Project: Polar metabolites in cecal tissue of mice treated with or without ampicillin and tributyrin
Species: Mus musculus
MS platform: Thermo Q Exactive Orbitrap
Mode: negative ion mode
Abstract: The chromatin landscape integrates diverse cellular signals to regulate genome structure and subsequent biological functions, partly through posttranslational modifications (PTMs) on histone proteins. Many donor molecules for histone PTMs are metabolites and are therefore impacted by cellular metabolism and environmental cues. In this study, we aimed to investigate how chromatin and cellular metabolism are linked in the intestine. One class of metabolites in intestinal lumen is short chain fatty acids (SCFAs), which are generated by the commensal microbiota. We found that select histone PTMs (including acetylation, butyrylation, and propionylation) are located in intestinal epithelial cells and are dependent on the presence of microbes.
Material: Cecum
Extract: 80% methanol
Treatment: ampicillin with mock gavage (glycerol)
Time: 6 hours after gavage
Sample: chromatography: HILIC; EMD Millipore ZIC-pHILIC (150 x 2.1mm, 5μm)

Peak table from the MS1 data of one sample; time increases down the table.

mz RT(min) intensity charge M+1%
66.010 8.74 2.0e5 - -
121.052 8.74 1.9e5 - -
61.008 8.74 1.6e5 - -
72.993 8.74 1.5e5 - -
198.078 8.74 4.9e4 - -
94.005 8.74 4.6e4 - -
107.038 8.74 4.5e4 - -
108.040 8.74 4.3e4 - -
67.030 8.74 4.3e4 - -
152.047 8.74 3.7e4 - -
60.962 8.77 3.8e4 - -
459.094 8.78 1.4e5 1 24
60.978 8.80 1.0e5 - -
528.264 8.81 1.6e5 1 30
814.898 8.81 3.8e4 2 85
296.617 8.84 1.0e5 - -
94.993 8.84 4.6e4 - -
92.007 8.87 3.5e4 - -
677.304 8.87 1.6e5 2 72
654.301 8.87 8.9e4 2 72
160.061 8.90 1.5e5 - -
60.931 8.93 4.2e4 - -
432.181 8.93 3.8e4 - -
66.010 8.96 1.3e5 - -
188.056 8.96 1.1e5 - -
69.009 8.96 6.5e4 - -
193.024 8.96 5.3e4 - -
209.067 8.96 5.1e4 - -
111.009 9.00 3.0e5 - -
57.034 9.00 2.1e5 - -
132.012 9.03 3.2e5 - -
192.023 9.03 1.7e5 - -
136.020 9.03 1.5e5 - -
219.087 9.03 7.4e4 - -
114.056 9.03 5.7e4 - -
163.040 9.03 5.4e4 - -
208.986 9.03 4.4e4 - -
345.228 9.03 4.4e4 - -
166.081 9.03 3.5e4 - -
144.103 9.06 1.4e5 - -
142.999 9.06 1.1e5 - -
456.181 9.07 3.7e4 1 24
179.056 9.09 5.7e4 - -
177.078 9.09 5.1e4 - -
173.083 9.09 4.5e4 - -
162.067 9.09 4.2e4 - -
119.035 9.09 4.1e4 - -
187.109 9.09 3.9e4 - -
211.083 9.09 3.7e4 - -
120.020 9.09 3.6e4 - -
164.047 9.09 3.6e4 - -
146.072 9.09 3.5e4 - -
607.131 9.10 5.8e4 1 27
128.035 9.12 2.2e5 - -
61.008 9.12 1.3e5 - -
131.036 9.12 1.1e5 - -
157.052 9.12 1.1e5 - -
133.052 9.12 1.0e5 - -
147.045 9.12 9.0e4 - -
226.996 9.12 6.8e4 - -
175.062 9.12 6.4e4 - -
135.031 9.12 5.7e4 - -
134.072 9.12 5.2e4 - -
338.088 9.12 4.2e4 - -
122.988 9.12 4.0e4 - -
172.063 9.12 3.5e4 - -
94.005 9.12 3.5e4 - -
117.019 9.15 1.9e5 - -
100.004 9.15 8.3e4 - -
226.039 9.15 5.7e4 - -
146.046 9.15 4.4e4 - -
169.098 9.19 2.6e5 - -
173.096 9.19 1.9e5 - -
61.008 9.19 1.4e5 - -
144.030 9.19 7.8e4 - -
175.025 9.19 5.0e4 - -
221.030 9.19 4.4e4 - -
202.109 9.19 4.3e4 - -
60.931 9.19 3.6e4 - -
563.162 9.19 1.5e5 1 25
103.040 9.22 2.3e5 - -
116.072 9.22 1.9e5 - -
188.093 9.22 1.7e5 - -
142.999 9.22 1.6e5 - -
60.977 9.22 1.3e5 - -
114.936 9.22 7.8e4 - -
195.051 9.22 6.3e4 - -
178.072 9.22 4.5e4 - -
124.040 9.22 4.3e4 - -
158.119 9.22 4.1e4 - -
248.114 9.22 3.8e4 - -
516.183 9.22 3.6e4 2 34
144.103 9.25 2.6e5 1 9
162.077 9.25 2.0e5 1 6
118.051 9.25 4.9e4 - -
102.056 9.28 2.6e5 - -
130.051 9.28 2.3e5 - -
392.120 9.28 4.0e4 - -
515.681 9.29 8.1e4 - -
131.091 9.31 2.1e5 - -
236.114 9.31 7.8e4 - -
190.108 9.31 5.5e4 - -
165.041 9.31 3.7e4 - -
146.082 9.31 3.4e4 - -
514.673 9.32 1.6e5 2 44
91.030 9.34 1.7e5 - -
66.010 9.34 1.6e5 - -
133.052 9.34 1.1e5 - -
118.041 9.34 1.1e5 - -
96.057 9.34 7.4e4 - -
84.020 9.34 5.3e4 - -
142.051 9.34 4.5e4 - -
144.057 9.34 4.5e4 - -
138.020 9.34 4.4e4 - -
190.073 9.34 4.3e4 - -
172.063 9.34 4.3e4 - -
107.038 9.34 4.0e4 - -
152.047 9.34 3.5e4 - -
513.666 9.35 8.5e4 - -
525.666 9.35 4.5e4 2 46
72.993 9.38 2.1e5 - -
273.073 9.38 4.9e4 - -
94.005 9.38 3.4e4 - -
133.052 9.41 7.9e4 - -
501.666 9.41 1.5e5 2 50
514.168 9.41 4.0e4 - -
281.099 9.44 2.7e5 - -
136.101 9.44 7.7e4 - -
575.271 9.45 4.7e4 2 66
253.031 9.47 1.2e5 - -
60.979 9.47 7.3e4 - -
297.614 9.50 4.6e4 - -
250.995 9.50 3.8e4 - -
616.224 9.51 5.3e4 1 33
514.283 9.51 4.3e4 1 28
500.658 9.51 3.4e4 - -
65.014 9.54 2.7e5 - -
91.030 9.54 2.7e5 - -
121.052 9.54 2.5e5 - -
120.057 9.54 2.4e5 - -
68.014 9.54 2.3e5 - -
131.036 9.54 2.3e5 - -
136.052 9.54 2.2e5 - -
148.052 9.54 2.2e5 - -
122.036 9.54 2.0e5 - -
66.010 9.54 2.0e5 - -
163.062 9.54 2.0e5 - -
134.036 9.54 1.9e5 - -
133.052 9.54 1.9e5 - -
65.998 9.54 1.9e5 - -
159.068 9.54 1.9e5 - -
171.068 9.54 1.9e5 - -
107.025 9.54 1.8e5 - -
130.041 9.54 1.7e5 - -
157.052 9.54 1.7e5 - -
108.020 9.54 1.6e5 - -
150.067 9.54 1.5e5 - -
124.052 9.54 1.5e5 - -
147.068 9.54 1.3e5 - -
123.056 9.54 1.3e5 - -
186.078 9.54 1.2e5 - -
134.072 9.54 1.2e5 - -
90.010 9.54 1.1e5 - -
93.010 9.54 1.1e5 - -
138.067 9.54 1.1e5 - -
149.047 9.54 1.1e5 - -
175.062 9.54 1.0e5 - -
108.057 9.54 9.3e4 - -
144.057 9.54 9.0e4 - -
173.083 9.54 8.2e4 - -
137.036 9.54 7.0e4 - -
146.072 9.54 6.4e4 - -
97.041 9.54 6.2e4 - -
116.026 9.54 6.0e4 - -
104.026 9.54 5.6e4 - -
140.047 9.54 5.5e4 - -
162.067 9.54 5.4e4 - -
166.062 9.54 5.2e4 - -
110.044 9.54 5.0e4 - -
113.036 9.54 5.0e4 - -
67.030 9.54 4.8e4 - -
187.062 9.54 4.6e4 - -
173.046 9.54 4.2e4 - -
209.030 9.54 3.8e4 - -
84.028 9.54 3.7e4 - -
152.047 9.54 3.4e4 - -
138.031 9.54 3.4e4 - -
72.993 9.57 2.6e5 - -
62.004 9.57 8.7e4 - -
86.025 9.57 7.9e4 - -
595.131 9.57 5.5e4 1 31
352.051 9.60 5.7e4 - -
61.008 9.60 5.7e4 - -
467.086 9.61 5.0e4 - -
487.650 9.61 4.9e4 2 45
111.009 9.63 1.7e5 - -
215.838 9.63 5.2e4 - -
124.040 9.63 3.7e4 - -
535.155 9.64 3.0e5 1 23
557.137 9.64 1.0e5 1 24
478.162 9.64 9.3e4 1 21
598.151 9.64 7.8e4 1 22
543.140 9.64 4.9e4 1 24
126.905 9.66 2.3e5 - -
330.069 9.66 2.3e5 1 14
62.985 9.66 1.4e5 - -
268.070 9.66 7.8e4 - -
91.030 9.66 7.1e4 - -
573.111 9.67 4.3e4 1 22
61.009 9.69 1.1e5 - -
62.004 9.69 9.5e4 - -
481.208 9.70 3.9e4 1 26
63.993 9.73 2.7e5 - -
154.087 9.73 6.2e4 - -
273.075 9.73 5.7e4 - -
266.089 9.73 4.9e4 - -
616.292 9.76 6.6e4 - -
121.041 9.79 4.9e4 - -
237.008 9.79 4.8e4 - -
145.052 9.82 3.2e5 - -
131.036 9.82 1.4e5 - -
157.052 9.82 1.1e5 - -
122.036 9.82 1.0e5 - -
190.072 9.82 9.7e4 - -
118.041 9.82 9.6e4 - -
90.010 9.82 9.5e4 - -
105.046 9.82 7.7e4 - -
81.046 9.82 6.4e4 - -
149.047 9.82 6.2e4 - -
93.009 9.82 6.2e4 - -
62.992 9.82 5.4e4 - -
98.036 9.82 4.8e4 - -
256.020 9.82 4.5e4 - -
100.041 9.82 3.4e4 - -
126.905 9.85 3.1e5 - -
62.004 9.85 9.4e4 - -
429.082 9.85 5.3e4 - -
127.015 9.85 5.0e4 - -
196.028 9.85 4.4e4 - -
136.040 9.85 3.7e4 - -
446.116 9.86 5.2e4 1 22
255.019 9.88 1.3e5 - -
61.972 9.88 9.8e4 - -
162.940 9.88 5.5e4 - -
492.079 9.89 8.8e4 1 22
487.237 9.89 4.1e4 1 26
132.057 9.95 2.7e5 - -
121.052 9.95 1.9e5 - -
209.067 9.95 1.8e5 - -
89.051 9.95 9.3e4 - -
186.078 9.95 8.2e4 - -
175.062 9.95 6.3e4 - -
128.960 9.95 5.0e4 - -
213.012 9.95 3.9e4 - -
158.979 9.95 3.6e4 - -
121.030 9.98 1.1e5 - -
66.010 9.98 1.1e5 - -
60.977 9.98 1.0e5 - -
209.030 9.98 6.2e4 - -
101.981 9.98 4.1e4 - -
127.051 9.98 3.5e4 - -
178.018 10.01 2.1e5 - -
88.997 10.01 1.9e5 - -
130.023 10.01 7.6e4 - -
88.969 10.01 4.2e4 - -
285.094 10.04 1.8e5 - -
181.051 10.04 9.6e4 - -
89.079 10.04 4.6e4 - -
222.098 10.08 1.3e5 - -
205.978 10.08 6.2e4 - -
61.972 10.08 4.3e4 - -
461.208 10.08 6.4e4 - -
289.037 10.11 1.1e5 - -
186.114 10.11 5.2e4 - -
484.174 10.11 6.7e4 1 23
277.074 10.14 7.3e4 - -
117.056 10.14 5.8e4 - -
320.115 10.14 5.4e4 - -
89.052 10.17 3.7e5 - -
88.996 10.17 2.3e5 - -
283.078 10.17 1.4e5 - -
130.051 10.17 1.1e5 - -
61.008 10.17 9.7e4 - -
648.301 10.18 3.4e4 1 32
71.014 10.20 3.6e5 - -
115.021 10.20 2.1e5 - -
96.970 10.20 1.5e5 - -
114.024 10.20 7.0e4 - -
88.997 10.23 3.6e5 - -
92.025 10.23 3.4e5 - -
65.014 10.23 2.7e5 - -
131.036 10.23 1.6e5 - -
90.010 10.23 1.4e5 - -
150.067 10.23 1.2e5 - -
108.020 10.23 1.1e5 - -
96.009 10.23 6.0e4 - -
135.031 10.23 5.9e4 - -
127.015 10.23 5.8e4 - -
132.057 10.27 3.1e5 - -
110.036 10.27 2.9e5 - -
68.014 10.27 2.6e5 - -
82.030 10.27 2.1e5 - -
120.057 10.27 1.9e5 - -
148.052 10.27 1.9e5 - -
121.052 10.27 1.8e5 - -
136.052 10.27 1.8e5 - -
130.041 10.27 1.8e5 - -
118.041 10.27 1.6e5 - -
134.036 10.27 1.5e5 - -
122.036 10.27 1.5e5 - -
159.068 10.27 1.4e5 - -
133.052 10.27 1.3e5 - -
157.052 10.27 1.2e5 - -
171.068 10.27 1.2e5 - -
88.916 10.27 1.2e5 - -
124.052 10.27 1.0e5 - -
147.068 10.27 9.9e4 - -
81.046 10.27 9.5e4 - -
138.067 10.27 9.3e4 - -
172.063 10.27 7.5e4 - -
173.083 10.27 7.3e4 - -
146.072 10.27 7.1e4 - -
175.062 10.27 6.9e4 - -
134.072 10.27 5.6e4 - -
110.025 10.27 5.6e4 - -
92.032 10.27 4.1e4 - -
89.052 10.30 3.3e5 - -
242.078 10.30 2.9e5 - -
72.994 10.30 2.3e5 - -
256.086 10.33 3.1e5 - -
60.977 10.33 7.6e4 - -
151.061 10.33 7.5e4 - -
249.079 10.33 5.4e4 - -
116.935 10.33 4.2e4 - -
469.122 10.34 5.1e4 1 22
199.072 10.36 7.6e4 - -
151.040 10.36 4.5e4 - -
633.295 10.37 5.3e4 2 62
444.182 10.37 5.3e4 1 24
209.030 10.39 1.1e5 - -
170.997 10.39 4.9e4 - -
168.067 10.39 4.8e4 - -
257.089 10.39 3.4e4 - -
637.142 10.40 4.3e4 1 32
66.010 10.43 2.5e5 - -
61.008 10.43 7.6e4 - -
220.083 10.43 7.2e4 - -
391.065 10.43 5.6e4 - -
293.176 10.43 4.9e4 - -
349.100 10.43 4.8e4 - -
107.038 10.43 4.0e4 - -
256.236 10.43 3.8e4 - -
656.298 10.43 1.1e5 2 71
103.999 10.46 1.1e5 - -
226.996 10.46 8.3e4 - -
153.030 10.46 7.3e4 - -
294.993 10.46 6.4e4 - -
165.040 10.46 5.5e4 - -
153.054 10.46 5.4e4 - -
292.140 10.46 5.1e4 - -
215.129 10.46 4.5e4 - -
156.053 10.46 4.3e4 - -
266.089 10.46 3.8e4 - -
443.108 10.46 4.3e4 1 19
217.035 10.49 3.1e5 1 10
111.009 10.49 2.2e5 - -
116.929 10.49 5.5e4 - -
78.959 10.49 5.1e4 - -
271.070 10.49 4.4e4 - -
250.039 10.49 3.5e4 - -
72.993 10.52 2.2e5 - -
65.998 10.52 1.1e5 - -
130.023 10.52 1.1e5 - -
100.041 10.52 7.8e4 - -
105.046 10.52 5.7e4 - -
202.108 10.52 4.2e4 - -
225.113 10.52 4.1e4 - -
88.988 10.52 3.6e4 - -
112.015 10.52 3.4e4 - -
211.083 10.52 3.4e4 - -
131.036 10.55 1.5e5 - -
159.068 10.55 9.4e4 - -
177.077 10.55 5.8e4 - -
172.062 10.55 5.4e4 - -
108.057 10.55 4.9e4 - -
198.078 10.55 4.6e4 - -
214.022 10.55 3.8e4 - -
189.078 10.55 3.6e4 - -
238.128 10.59 5.9e4 - -
175.025 10.59 5.5e4 - -
222.098 10.59 5.0e4 - -
143.046 10.59 3.7e4 - -
60.977 10.62 6.8e4 - -
443.193 10.62 2.2e5 1 24
59.014 10.65 3.0e5 - -
127.015 10.65 6.0e4 - -
565.121 10.66 5.2e4 - -
152.023 10.68 1.7e5 - -
84.009 10.68 1.6e5 - -
217.083 10.68 7.7e4 - -
